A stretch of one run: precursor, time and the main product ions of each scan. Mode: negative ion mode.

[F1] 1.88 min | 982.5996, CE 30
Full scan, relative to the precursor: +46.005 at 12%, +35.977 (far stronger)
strong (>30%): 255.0471 793.5454 793.5107 793.5898 188.0487
medium (5-30%): 619.3829

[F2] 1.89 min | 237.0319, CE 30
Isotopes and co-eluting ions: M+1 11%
strong (>30%): 65.9998 59.0152
medium (5-30%): 79.9572 71.0155 112.0436 85.0290 87.0069 158.9702
weak (<5%): 41.0040 40.0233 45.0002 93.9726 73.0146

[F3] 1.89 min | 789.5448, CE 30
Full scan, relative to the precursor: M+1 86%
strong (>30%): 61.9882
medium (5-30%): 729.5533 789.5442 727.5771
weak (<5%): 600.4091 674.4756

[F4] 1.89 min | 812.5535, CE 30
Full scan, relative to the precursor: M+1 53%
strong (>30%): 812.5579
medium (5-30%): 785.5479 752.5602
weak (<5%): 738.5114 753.5122 735.4974

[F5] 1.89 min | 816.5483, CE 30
strong (>30%): 816.5605 712.5275 812.5547 742.5347 103.0026 766.5493
medium (5-30%): 785.5446 742.4850 756.5756 712.5855 75.0075 752.5538 691.3793 752.5775 727.5507 619.3644 789.5543
weak (<5%): 756.6163 755.5645 784.5491 751.5500 742.6552

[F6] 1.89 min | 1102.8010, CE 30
strong (>30%): 1102.8053
medium (5-30%): 335.2212 752.5549 913.5929
weak (<5%): 681.4820 317.2234 1043.7485

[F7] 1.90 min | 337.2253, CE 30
strong (>30%): 70.0308 148.0075
medium (5-30%): 120.0122 277.2163
weak (<5%): 273.2191 264.0645 257.2116 219.1741 255.2163 319.2248

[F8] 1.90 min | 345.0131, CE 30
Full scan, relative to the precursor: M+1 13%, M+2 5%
strong (>30%): 151.0252 345.0150 247.0439
medium (5-30%): 193.0344 229.0829 139.0573 265.0591 138.0539 165.0408 184.0620
weak (<5%): 156.0765 204.0402 202.0823 228.0843 128.0688 183.0330 160.0549 151.8092 96.9605

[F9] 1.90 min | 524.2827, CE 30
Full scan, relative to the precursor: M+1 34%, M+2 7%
strong (>30%): 335.2225 273.2214
medium (5-30%): 317.2102 331.2624 161.0429 524.2789
weak (<5%): 255.2113 299.2019

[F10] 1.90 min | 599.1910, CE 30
strong (>30%): 335.2191 366.1369 148.0146 332.0423 332.0605
medium (5-30%): 349.1089 273.2194

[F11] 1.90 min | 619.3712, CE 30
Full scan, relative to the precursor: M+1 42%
strong (>30%): 592.3612 619.3729
medium (5-30%): 542.3259 560.3303
weak (<5%): 421.2732

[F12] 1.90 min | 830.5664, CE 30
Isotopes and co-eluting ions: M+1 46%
strong (>30%): 830.5658 726.5508 780.5922 756.5781 592.3565
medium (5-30%): 768.5878 103.0053 619.3605 756.6015 61.9891 709.5037 726.5235 709.5266 754.5903 708.5034 683.4965 546.4873
weak (<5%): 753.5402 755.5485 710.5163 305.2393 710.5275

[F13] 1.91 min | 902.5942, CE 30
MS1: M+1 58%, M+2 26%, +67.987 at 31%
strong (>30%): 739.5121 783.5658
medium (5-30%): 798.5848 327.2350 341.2433 828.5504 103.0046 255.2358 766.5507 740.4960
weak (<5%): 72.9972 902.5960

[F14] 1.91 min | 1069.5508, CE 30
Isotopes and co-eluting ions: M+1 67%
strong (>30%): 1069.5542
weak (<5%): 739.5245 872.6104 872.5586

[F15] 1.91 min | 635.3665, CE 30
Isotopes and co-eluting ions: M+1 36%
strong (>30%): 635.3687 608.3530
medium (5-30%): 558.3249 576.3295 608.4077
weak (<5%): 283.2605 532.1673

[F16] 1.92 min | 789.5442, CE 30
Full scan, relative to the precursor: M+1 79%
strong (>30%): 61.9889 789.5500 729.5664
medium (5-30%): 726.5373 762.4951 547.4877
weak (<5%): 301.2193 728.5703 592.3380

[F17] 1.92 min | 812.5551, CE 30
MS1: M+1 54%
strong (>30%): 812.5574
medium (5-30%): 785.5422
weak (<5%): 752.5557 738.5050 735.5093 753.5124 809.9731 727.5479

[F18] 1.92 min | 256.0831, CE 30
strong (>30%): 96.9601 182.0484 59.0141
medium (5-30%): 75.0094 93.9726 79.9564 103.0026 73.0275 158.0809
weak (<5%): 152.0295 170.9913

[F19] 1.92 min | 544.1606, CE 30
strong (>30%): 226.0694 337.1045 355.1028 351.1210 148.0079 234.0774 258.0945 180.0307
medium (5-30%): 363.1246 324.0944 107.0016 126.0506 156.0606 228.0732 126.0585 147.9974 312.1076 296.1023 258.0727 194.0827 174.0538 61.9868

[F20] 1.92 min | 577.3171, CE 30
strong (>30%): 462.2925 550.3129 577.3098
medium (5-30%): 550.3358 339.0763 393.2443 226.0716
weak (<5%): 144.0136 59.0148 321.0737

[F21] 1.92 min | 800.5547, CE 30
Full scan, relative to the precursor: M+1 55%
strong (>30%): 726.5460 750.5460
weak (<5%): 712.5385 277.2146 301.2152 773.5253 800.5454 750.4995

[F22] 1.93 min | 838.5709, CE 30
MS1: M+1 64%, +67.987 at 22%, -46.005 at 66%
strong (>30%): 764.5271
medium (5-30%): 838.5655 778.5757 750.5402 752.5466 778.5448
weak (<5%): 734.5298 301.2087 726.5528 781.5887 752.5767

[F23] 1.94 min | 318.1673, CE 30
strong (>30%): 129.0547 72.9902 165.0568
medium (5-30%): 59.0148 87.0089 129.0177 274.2175 75.0086 113.9860 66.0377 226.1170
weak (<5%): 147.0396

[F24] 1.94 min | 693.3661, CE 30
strong (>30%): 532.1772 504.3206 476.3115 693.3579 608.1746 531.1838 532.1432 255.2356
medium (5-30%): 631.3713 576.1674

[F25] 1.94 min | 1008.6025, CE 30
strong (>30%): 243.0368 772.4942 712.5303 1008.5999
medium (5-30%): 144.0094

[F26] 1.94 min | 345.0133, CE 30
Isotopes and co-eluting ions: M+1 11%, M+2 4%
strong (>30%): 151.0263 247.0441 345.0112
medium (5-30%): 193.0399 229.0785 165.0440 138.0600
weak (<5%): 204.0473 84.0797 183.0437 174.0335 255.0440 184.0636 108.0238

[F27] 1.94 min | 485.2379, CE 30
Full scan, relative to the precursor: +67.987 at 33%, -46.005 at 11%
strong (>30%): 381.2632 120.0468 257.2461 256.2326 135.0306 182.0886
medium (5-30%): 94.9866 75.0117 95.0544 97.0312 148.0077 139.0845

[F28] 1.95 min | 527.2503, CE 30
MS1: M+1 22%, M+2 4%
strong (>30%): 527.2515
medium (5-30%): 483.2176
weak (<5%): 331.2551 291.1956 253.0919 455.2012 525.5818 225.0007 273.1777 483.1749 290.1883

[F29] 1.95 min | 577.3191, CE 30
strong (>30%): 462.2992 550.3099
medium (5-30%): 339.0776 490.2937 478.2950
weak (<5%): 513.2383 299.0379 393.2300 424.1597 514.2847 559.3058

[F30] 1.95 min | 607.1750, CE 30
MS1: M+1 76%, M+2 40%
strong (>30%): 531.1672
medium (5-30%): 580.3333 563.1951 503.1665
weak (<5%): 607.1758 505.1852 531.2107 548.3044

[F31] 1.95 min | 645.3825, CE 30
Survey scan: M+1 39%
strong (>30%): 645.3888 618.3741
medium (5-30%): 568.3439 586.3417 531.1612
weak (<5%): 474.2098 103.0044 514.2809 253.0768 72.9978 377.2394

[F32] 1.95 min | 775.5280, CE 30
strong (>30%): 61.9875 715.5613 715.5314 775.5181
medium (5-30%): 465.3169 725.5212 725.5557 701.5214 464.2929 608.1874 743.5057

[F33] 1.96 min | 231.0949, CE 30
strong (>30%): 186.0296 59.0141 123.0425
medium (5-30%): 61.9888 151.0433

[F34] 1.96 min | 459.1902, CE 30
strong (>30%): 61.9874 142.0527

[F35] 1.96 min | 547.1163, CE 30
strong (>30%): 148.0066
medium (5-30%): 332.1562 358.1663 279.1170 111.0117 288.1578 364.2864 120.0129 193.0247
weak (<5%): 236.1103 462.2781 112.0404 196.0624

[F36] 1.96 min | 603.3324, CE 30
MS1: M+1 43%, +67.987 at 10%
strong (>30%): 576.3300 603.3391
medium (5-30%): 488.3036 488.3197 164.0132 289.1770 488.3372 253.0903
weak (<5%): 450.3046

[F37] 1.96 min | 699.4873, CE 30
strong (>30%): 397.1329 415.1446
medium (5-30%): 301.2145 639.3395 301.2297
weak (<5%): 179.0566 496.4519 89.0259

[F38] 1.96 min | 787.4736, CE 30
strong (>30%): 727.5456
medium (5-30%): 464.3155 787.4691 727.5667 61.9885

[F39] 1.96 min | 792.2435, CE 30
strong (>30%): 607.1844
medium (5-30%): 531.1636 718.5317 751.5399 742.5271 740.5358 301.2123 792.2477
weak (<5%): 535.2052 607.2161 621.3818 742.5862 751.5721 607.2446

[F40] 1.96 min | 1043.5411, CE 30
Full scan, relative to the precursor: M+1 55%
strong (>30%): 1043.5499
weak (<5%): 958.5719 673.3445 1040.2175 983.5634 983.5759 681.3143 379.1227 699.3481 655.3468 387.1942

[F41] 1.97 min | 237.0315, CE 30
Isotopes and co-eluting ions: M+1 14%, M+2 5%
strong (>30%): 65.9999 157.0814 71.0146 59.0187 79.9616
medium (5-30%): 40.0200 85.0290 158.9640

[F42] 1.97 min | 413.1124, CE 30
strong (>30%): 144.0124
medium (5-30%): 234.0673 103.0022 59.0157 161.0462 202.0155 153.0913 142.0870 99.0055 57.9765 149.0939 81.0350 75.0096 224.0403 183.1052 224.0246 215.0490
weak (<5%): 130.0864 87.0110 41.9975

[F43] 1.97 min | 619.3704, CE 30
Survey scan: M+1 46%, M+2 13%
strong (>30%): 592.3633 619.3726
medium (5-30%): 542.3262 560.3345 421.2723

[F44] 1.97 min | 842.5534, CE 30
strong (>30%): 768.5546
medium (5-30%): 842.5519 782.6041 680.4897
weak (<5%): 738.5228 738.5515 768.6054 783.5386 722.5038 653.4474

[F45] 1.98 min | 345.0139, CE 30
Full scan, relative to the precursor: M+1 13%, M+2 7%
strong (>30%): 151.0257 247.0467 345.0131
medium (5-30%): 193.0360 165.0427
weak (<5%): 229.0805 96.9592 139.0625 204.0359 265.0571

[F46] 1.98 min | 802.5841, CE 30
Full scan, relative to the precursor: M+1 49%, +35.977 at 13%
strong (>30%): 728.5559 752.5580
weak (<5%): 279.2291 681.4837

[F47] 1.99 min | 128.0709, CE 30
strong (>30%): 76.9741 45.9932

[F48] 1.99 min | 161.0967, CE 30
strong (>30%): 57.0349 59.0153 71.0125 41.0043 97.0285
medium (5-30%): 69.0359 43.0208

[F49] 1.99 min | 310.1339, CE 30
strong (>30%): 235.0807 217.0677 112.0383 161.0430 189.0402 204.0360 175.0561 234.0730 75.0091 160.0366 149.0594 73.0291
medium (5-30%): 219.0517 184.0642 174.0554 107.0299 113.0466 145.0482 144.0478 205.0754 61.9893 247.0729

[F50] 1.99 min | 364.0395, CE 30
strong (>30%): 252.0504 129.0191 124.0082 87.0077
medium (5-30%): 85.0242 61.9890 96.0098 175.0231 202.0133 220.0316 171.0959 242.0006 122.0221 57.0344 142.0517 247.0487 72.9913 59.0132 178.0438 99.0082
weak (<5%): 320.2583 79.9547

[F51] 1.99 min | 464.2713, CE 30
strong (>30%): 196.0361 267.2661 140.0115
medium (5-30%): 403.2601 78.9580 150.0071 375.2296 152.9940 148.0050

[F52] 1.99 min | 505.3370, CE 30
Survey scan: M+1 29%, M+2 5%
strong (>30%): 478.3293
medium (5-30%): 423.2852
weak (<5%): 78.9581

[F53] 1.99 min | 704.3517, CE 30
strong (>30%): 619.3734 608.1665 478.3234 704.3590 423.2944 532.1699
medium (5-30%): 394.2914 592.3858 608.1867 478.3403 630.3262 619.4063 423.2655 532.1511
weak (<5%): 630.4318

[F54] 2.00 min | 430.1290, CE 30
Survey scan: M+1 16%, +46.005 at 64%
strong (>30%): 112.0397 89.0257 364.2829 111.0211 97.0288 252.0544 239.0226 61.9951 144.0146 61.9872 125.0218 65.9986
medium (5-30%): 79.0202 261.0742 221.0686

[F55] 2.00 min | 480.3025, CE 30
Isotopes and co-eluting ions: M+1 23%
strong (>30%): 283.2661
medium (5-30%): 126.0584 203.0449 169.9892

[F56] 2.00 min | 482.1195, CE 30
strong (>30%): 234.0766 254.2216 75.0095 196.0604 246.0414 174.0549 245.0412 245.0529 218.0412 172.0065
medium (5-30%): 234.0898 201.0595 189.0683 261.0776 201.0764 233.0561 279.1322 277.1079 255.2375 227.0281 108.0078 171.0502

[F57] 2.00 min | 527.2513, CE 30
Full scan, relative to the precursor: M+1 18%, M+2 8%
strong (>30%): 527.2513
medium (5-30%): 483.2188 483.2364
weak (<5%): 291.1925 331.2688 299.0461 253.0922 482.2178 273.1901 331.2483 225.0149 468.1803 206.9987 148.0078 225.0051

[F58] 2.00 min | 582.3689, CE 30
strong (>30%): 508.3387 283.2626
medium (5-30%): 508.3184 158.0289
weak (<5%): 59.0154

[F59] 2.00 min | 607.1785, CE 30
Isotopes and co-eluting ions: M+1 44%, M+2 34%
strong (>30%): 531.1635
medium (5-30%): 580.3456 563.1888 503.1820
weak (<5%): 505.1648 503.1673 580.3679 607.1849 532.1775

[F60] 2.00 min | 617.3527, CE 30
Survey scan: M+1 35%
strong (>30%): 590.3465 617.3561
medium (5-30%): 558.3129
weak (<5%): 540.3111 419.2489

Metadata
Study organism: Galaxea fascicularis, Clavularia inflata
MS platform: ABI Sciex 6600 TripleTOF
Run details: time: 72 h; treatment: heat stress (33 °C); method: HILIC, negative mode; material: whole coral holobiont
Project: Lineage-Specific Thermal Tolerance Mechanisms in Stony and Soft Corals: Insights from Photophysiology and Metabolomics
